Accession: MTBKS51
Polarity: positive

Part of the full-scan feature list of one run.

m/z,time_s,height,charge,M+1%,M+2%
146.165,42,2.0e2,1,9,-
110.003,43,7.5e2,-,-,-
223.989,43,4.3e2,-,-,-
200.973,43,3.1e2,-,-,-
112.007,43,2.6e2,1,5,-
182.963,43,2.6e2,-,-,-
111.011,43,2.6e2,-,-,-
128.020,43,1.8e2,-,-,-
225.989,43,1.6e2,1,25,-
114.989,43,1.5e2,-,-,-
224.992,43,1.4e2,-,-,-
151.037,43,1.4e2,-,-,-
198.941,44,2.2e2,-,-,-
114.102,44,3.5e2,-,-,-
131.128,45,3.2e2,1,10,-
116.071,45,2.4e2,-,-,-
542.731,47,1.3e3,-,-,-
458.770,47,9.5e2,-,-,-
544.730,47,6.9e2,-,-,-
460.768,47,5.1e2,-,-,-
626.695,47,2.6e2,-,-,-
710.657,47,2.5e2,-,-,-
546.732,47,1.7e2,-,-,-
374.809,47,1.7e2,-,-,-
290.846,47,2.9e3,1,4,36
206.882,47,1.8e3,-,-,-
122.923,47,1.1e3,-,-,-
716.616,47,8.2e2,-,-,-
632.655,47,8.0e2,-,-,-
718.616,47,6.3e2,-,-,-
208.886,47,5.5e2,-,-,-
634.654,47,5.5e2,-,-,-
802.577,47,4.4e2,-,-,-
886.541,47,4.0e2,-,-,-
466.728,47,2.8e2,-,-,-
890.502,47,2.7e2,-,-,-
294.847,47,1.5e2,-,-,-
638.621,48,4.0e2,-,-,-
124.924,48,2.3e2,-,-,-
418.956,48,2.3e2,-,-,-
251.029,49,1.6e3,-,-,-
196.051,49,1.7e2,-,-,-
175.113,50,2.4e3,-,-,-
185.033,50,1.3e3,-,-,-
213.076,50,3.4e2,-,-,-
174.896,50,3.0e2,-,-,-
310.828,50,2.5e2,-,-,-
446.762,50,1.9e2,-,-,-
139.917,50,1.3e2,-,-,-
275.848,50,1.2e2,-,-,-
411.781,50,1.2e2,-,-,-
104.100,51,6.9e2,-,-,-
130.045,51,6.2e2,-,-,-
147.075,51,4.8e2,-,-,-
258.110,51,3.2e2,-,-,-
159.077,52,1.6e2,-,-,-
175.116,54,2.4e2,-,-,-
458.185,55,9.0e2,-,-,-
116.384,55,4.6e2,-,-,-
117.072,55,3.2e2,-,-,-
577.063,55,2.8e2,-,-,-
531.074,55,2.0e2,-,-,-
280.085,56,9.0e2,-,-,-
767.121,56,5.0e2,1,38,30
298.096,56,4.1e2,-,-,-
721.129,56,3.4e2,-,-,-
345.087,56,3.1e2,-,-,-
424.041,56,3.0e2,-,-,-
804.119,56,2.6e2,-,-,-
490.173,56,2.2e2,-,-,-
318.040,56,2.1e2,-,-,-
325.113,56,1.7e2,-,-,-
571.103,56,1.7e2,-,-,-
783.214,56,1.6e2,-,-,-
261.037,56,1.5e2,-,-,-
570.112,56,1.4e2,-,-,-
182.029,56,1.2e3,-,-,-
461.995,56,7.4e2,-,-,-
118.032,56,3.8e2,-,-,-
244.092,56,3.7e2,-,-,-
384.042,56,2.3e2,-,-,-
885.039,56,2.3e2,-,-,-
346.082,56,2.2e2,-,-,-
664.119,56,2.1e2,1,34,-
598.150,56,2.0e2,-,-,-
463.995,56,1.9e2,-,-,-
667.131,56,1.6e2,-,-,-
184.028,56,1.6e2,-,-,-
820.078,56,1.5e2,-,-,-
1087.166,56,1.4e2,-,-,-
382.043,57,1.1e3,-,-,-
543.131,57,3.6e2,-,-,-
842.076,57,1.3e2,-,-,-
499.954,57,4.0e2,-,-,-
453.963,57,1.9e2,1,17,26
263.015,58,4.1e2,-,-,-
899.995,77,2.6e2,1,67,-
182.030,77,9.4e2,1,9,12
344.081,77,9.4e2,1,15,-
382.040,77,4.1e2,1,20,-
767.122,77,3.8e2,-,-,-
396.995,77,2.5e2,1,26,-
477.960,77,2.3e2,-,-,-
118.032,77,2.0e2,-,-,-
461.997,77,1.4e2,-,-,-
541.123,78,1.2e2,-,-,-
118.086,78,2.2e2,-,-,-
277.033,86,1.5e2,-,-,-
308.076,88,2.0e3,-,-,-
309.095,88,6.0e2,-,-,-
310.090,88,3.1e2,1,16,-
233.060,88,1.6e2,-,-,-
615.178,88,1.2e2,1,24,-
179.048,89,3.6e2,1,11,-
141.960,89,1.3e2,-,-,-
130.050,102,1.4e2,-,-,-
332.133,110,6.1e2,1,20,-
613.162,113,3.0e2,1,31,-
308.085,113,1.6e2,-,-,-
307.078,113,5.4e2,2,29,-
484.119,113,2.0e2,1,21,-
182.082,113,1.5e2,1,12,-
132.101,118,2.9e2,1,7,-
121.065,121,2.0e2,1,9,-
164.074,123,3.5e2,1,13,-
116.070,123,2.4e2,-,-,-
148.055,123,1.9e2,-,-,-
149.048,123,1.4e2,-,-,-
147.345,123,1.2e2,-,-,-
132.100,124,2.9e2,-,-,-
345.131,126,1.3e2,-,-,-
180.089,131,1.9e2,-,-,-
323.065,137,1.5e2,-,-,-
538.129,138,9.3e2,1,28,14
146.061,142,1.3e2,-,-,-
226.070,144,5.6e2,-,-,-
209.046,144,1.7e2,-,-,-
164.071,146,2.2e2,1,14,-
210.074,146,4.8e2,-,-,-
310.077,152,7.3e2,1,17,13
328.089,152,4.4e2,-,-,-
166.036,152,3.0e2,1,10,-
461.965,152,2.7e2,1,24,49
380.999,152,2.6e2,-,-,-
148.025,152,2.2e2,-,-,-
118.031,153,2.8e2,1,9,11
432.003,153,1.9e2,-,-,-
240.051,153,1.6e2,-,-,-
167.092,154,1.4e2,-,-,-
120.078,154,5.4e2,-,-,-
485.213,154,1.3e2,-,-,-
158.082,158,1.5e2,1,13,-
369.996,159,1.7e2,-,-,-
384.115,159,1.3e2,-,-,-
192.142,174,2.1e2,-,-,-
191.033,193,2.0e2,-,-,-
188.070,194,3.9e2,1,18,-
205.099,194,2.0e2,-,-,-
158.962,198,1.7e2,-,-,-
467.074,201,1.5e2,1,31,-
414.156,201,2.1e3,-,-,-
252.104,201,1.6e3,-,-,-
415.165,201,4.9e2,-,-,-
817.180,201,4.2e2,1,37,25
863.231,201,4.0e2,1,73,27
416.162,201,3.3e2,-,-,-
253.113,201,3.3e2,-,-,-
907.278,201,2.8e2,1,40,-
381.143,201,2.8e2,1,22,-
254.108,201,2.4e2,1,14,-
494.120,201,2.4e2,-,-,-
548.042,201,1.7e2,1,26,35
184.116,201,1.6e2,-,-,-
207.054,202,1.3e3,-,-,-
369.110,202,1.0e3,1,23,10
202.124,202,6.3e2,-,-,-
498.173,202,3.5e2,-,-,-
208.065,202,2.6e2,-,-,-
130.064,202,4.5e2,1,15,-
502.988,202,2.2e2,1,25,-
422.024,202,1.8e2,-,-,-
113.965,209,1.4e2,-,-,-
249.086,210,2.1e2,-,-,-
279.135,214,1.8e2,-,-,-
277.165,217,4.3e2,-,-,-
773.216,224,1.7e2,-,-,-
741.228,224,1.3e3,1,37,11
595.167,224,3.4e2,1,26,-
433.115,224,2.4e2,1,25,6
440.041,229,3.6e2,-,-,-
224.068,229,1.8e2,-,-,-
225.072,230,1.4e3,-,-,-
664.113,230,4.4e2,-,-,-
208.072,230,4.2e2,-,-,-
635.158,230,3.8e2,1,36,-
665.119,230,3.6e2,1,31,23
790.281,230,3.5e2,-,-,-
404.156,230,3.4e2,-,-,-
607.145,230,3.1e2,2,55,-
386.121,230,3.1e2,-,-,-
827.176,230,2.9e2,-,-,-
441.048,230,2.8e2,-,-,-
226.082,230,2.6e2,-,-,-
826.167,230,2.2e2,-,-,-
800.208,230,1.8e2,2,81,-
425.084,230,1.7e2,-,-,-
175.040,230,1.4e2,-,-,-
207.417,230,1.4e2,-,-,-
795.235,230,2.6e2,1,47,-
224.071,230,2.1e2,-,-,-
411.088,231,1.9e2,-,-,-
399.121,233,8.1e2,1,26,10
237.068,233,6.4e2,-,-,-
160.075,233,4.2e2,1,16,-
533.000,233,1.9e2,1,24,28
757.224,233,1.3e2,1,39,-
193.126,234,2.8e2,-,-,-
207.063,238,7.8e2,-,-,-
757.228,239,3.6e3,1,37,12
404.155,239,7.0e2,1,24,-
225.076,239,5.6e2,1,15,-
440.041,239,2.9e2,-,-,-
441.047,239,2.0e2,-,-,-
208.071,239,1.7e2,-,-,-
411.087,239,1.5e2,-,-,-
418.172,239,1.5e2,-,-,-
409.112,239,1.4e2,-,-,-
665.115,239,1.3e2,-,-,-
425.088,239,1.4e2,1,25,-
811.154,239,1.4e2,-,-,-
207.139,241,3.1e2,1,17,-
1343.364,250,5.2e2,1,66,29
595.167,255,1.1e3,1,32,8
433.114,255,1.9e2,1,25,-
162.056,256,2.1e2,1,15,-
236.183,260,5.8e2,-,-,-
235.555,261,1.9e2,-,-,-
399.123,268,4.5e2,1,21,-
237.070,268,4.2e2,1,17,-
130.067,268,1.4e2,1,15,-
799.346,268,1.4e2,-,-,-
160.076,268,3.4e2,1,19,-
158.963,271,1.9e2,-,-,-
207.140,272,1.9e2,1,19,-
207.138,273,2.1e2,1,17,-
579.171,276,1.9e3,1,33,9
433.111,276,1.1e3,-,-,-
434.120,276,2.7e2,-,-,-
441.138,288,1.7e2,-,-,-
207.053,293,1.5e3,-,-,-
1075.177,293,6.4e2,1,52,35
1045.213,293,3.1e2,1,54,22
698.197,293,2.8e2,-,-,-
1415.264,293,2.8e2,1,69,37
1074.172,293,2.5e2,-,-,-
323.077,293,2.2e2,-,-,-
512.206,293,2.0e2,1,31,-
350.009,293,1.2e2,-,-,-
647.127,294,1.1e3,1,35,12
340.078,294,6.5e2,-,-,-
208.073,294,4.7e2,-,-,-
735.087,294,4.3e2,1,46,36
341.085,294,3.1e2,1,24,-
705.128,294,2.5e2,1,31,13
175.039,294,2.3e2,-,-,-
207.417,294,2.0e2,-,-,-
225.077,294,1.9e2,1,14,-
703.153,294,1.4e2,1,42,-
207.481,294,1.2e2,-,-,-
679.151,294,1.2e2,1,57,-
813.161,294,1.9e2,1,44,32
392.046,294,1.3e2,-,-,-
239.092,295,3.1e2,1,15,-
441.136,295,2.7e2,1,21,-
450.200,295,1.2e2,-,-,-
436.181,295,4.1e2,1,24,-
450.194,295,1.3e2,-,-,-
207.058,299,1.2e3,-,-,-
358.114,299,5.3e2,-,-,-
734.084,299,2.8e2,-,-,-
395.008,299,2.4e2,-,-,-
705.132,299,2.4e2,-,-,-
325.057,299,1.9e2,-,-,-
435.026,299,3.1e2,-,-,-
436.030,299,1.8e2,1,28,-
365.046,299,1.3e2,-,-,-
465.095,325,3.6e2,1,21,10
465.099,325,3.2e2,1,23,11
202.127,342,1.7e2,-,-,-
369.117,344,1.7e2,1,26,-
236.114,354,5.0e2,1,15,13
398.167,354,2.8e2,-,-,-
532.045,354,1.3e2,1,26,52
451.080,355,2.2e2,1,36,-
202.128,355,1.2e2,-,-,-
543.207,380,1.3e2,-,-,-
158.962,487,2.7e2,-,-,-
387.178,535,1.2e3,1,28,6
418.223,535,2.5e2,1,32,7
404.207,535,1.7e2,1,29,-
105.071,535,1.5e2,1,10,-
528.412,726,1.3e2,-,-,-
528.414,735,1.3e2,1,34,-
440.358,736,1.5e2,1,30,-
149.024,766,1.7e2,-,-,-
403.232,819,1.3e2,-,-,-
658.513,844,1.4e2,1,43,-
614.487,844,1.4e2,-,-,-
526.434,849,1.2e2,1,37,-
570.460,850,1.3e2,-,-,-
270.279,893,1.3e2,-,-,-
282.278,898,4.5e2,1,24,-
570.464,901,1.3e2,-,-,-
482.441,903,1.4e2,-,-,-
484.387,907,1.3e2,-,-,-
621.272,908,8.6e2,1,43,-
620.266,908,3.0e2,-,-,-
508.481,914,1.2e2,-,-,-
112.016,915,5.2e2,-,-,-
141.984,915,1.6e2,-,-,-
480.454,915,1.2e2,-,-,-
440.367,916,1.3e2,-,-,-
111.016,918,9.1e2,-,-,-
139.989,918,3.2e2,-,-,-
184.987,918,2.5e2,-,-,-
111.522,918,1.9e2,-,-,-
528.420,918,1.4e2,-,-,-
182.965,918,1.3e2,-,-,-
496.483,918,1.3e2,-,-,-
186.982,918,1.2e2,-,-,-
223.989,918,1.2e2,-,-,-
140.997,919,1.4e2,-,-,-
143.962,919,1.6e2,-,-,-
593.280,921,1.9e2,-,-,-
243.886,921,1.3e2,-,-,-
454.393,921,1.2e2,-,-,-
100.509,922,2.8e2,-,-,-
506.471,926,1.3e2,-,-,-
528.422,926,1.5e2,-,-,-
534.499,927,1.3e2,-,-,-
494.467,928,1.3e2,-,-,-
482.442,928,1.8e2,-,-,-
496.469,930,1.8e2,-,-,-
520.484,930,1.6e2,-,-,-
614.494,930,1.3e2,-,-,-
550.530,930,1.4e2,-,-,-
562.535,930,1.3e2,-,-,-
548.512,931,1.4e2,-,-,-
528.414,932,1.4e2,-,-,-
570.465,932,1.3e2,-,-,-
484.386,933,1.7e2,-,-,-
524.516,933,1.7e2,-,-,-
534.505,934,1.4e2,-,-,-
522.501,936,1.7e2,-,-,-
484.392,938,1.6e2,-,-,-
506.467,938,1.2e2,-,-,-
510.502,938,1.6e2,-,-,-
496.477,938,1.6e2,-,-,-
484.384,941,1.9e2,-,-,-
510.496,942,1.7e2,-,-,-
534.497,942,1.6e2,-,-,-
482.439,943,1.9e2,-,-,-
548.514,944,1.7e2,-,-,-
338.341,944,1.3e2,-,-,-
562.531,945,1.7e2,-,-,-
508.484,945,1.6e2,-,-,-
546.500,946,1.3e2,-,-,-
614.509,948,1.8e2,-,-,-
552.548,948,1.6e2,-,-,-
520.488,948,1.6e2,-,-,-
588.546,948,1.3e2,-,-,-
592.575,948,1.3e2,-,-,-
540.540,948,1.2e2,-,-,-
560.516,949,1.4e2,1,57,-
600.513,950,1.5e2,-,-,-
480.439,950,1.2e2,-,-,-
552.542,950,1.8e2,-,-,-
454.388,950,1.7e2,-,-,-
395.221,950,1.6e2,-,-,-
537.509,950,1.4e2,-,-,-
550.533,951,1.9e2,-,-,-
566.562,951,1.6e2,1,51,-
590.561,951,1.4e2,-,-,-
572.440,951,1.2e2,-,-,-
538.532,952,1.7e2,1,54,-
406.931,952,1.2e2,1,33,-
408.928,952,1.7e2,1,20,50
658.515,952,1.5e2,-,-,-
554.561,952,1.3e2,-,-,-
424.367,953,1.2e2,-,-,-
576.546,954,1.6e2,-,-,-
618.589,954,1.2e2,-,-,-
564.546,954,1.9e2,-,-,-
438.382,954,1.2e2,-,-,-
522.502,955,1.6e2,-,-,-
536.515,955,2.0e2,-,-,-
454.379,955,1.4e2,-,-,-
524.514,956,1.9e2,1,51,-
522.496,956,1.6e2,-,-,-
534.504,956,1.4e2,-,-,-
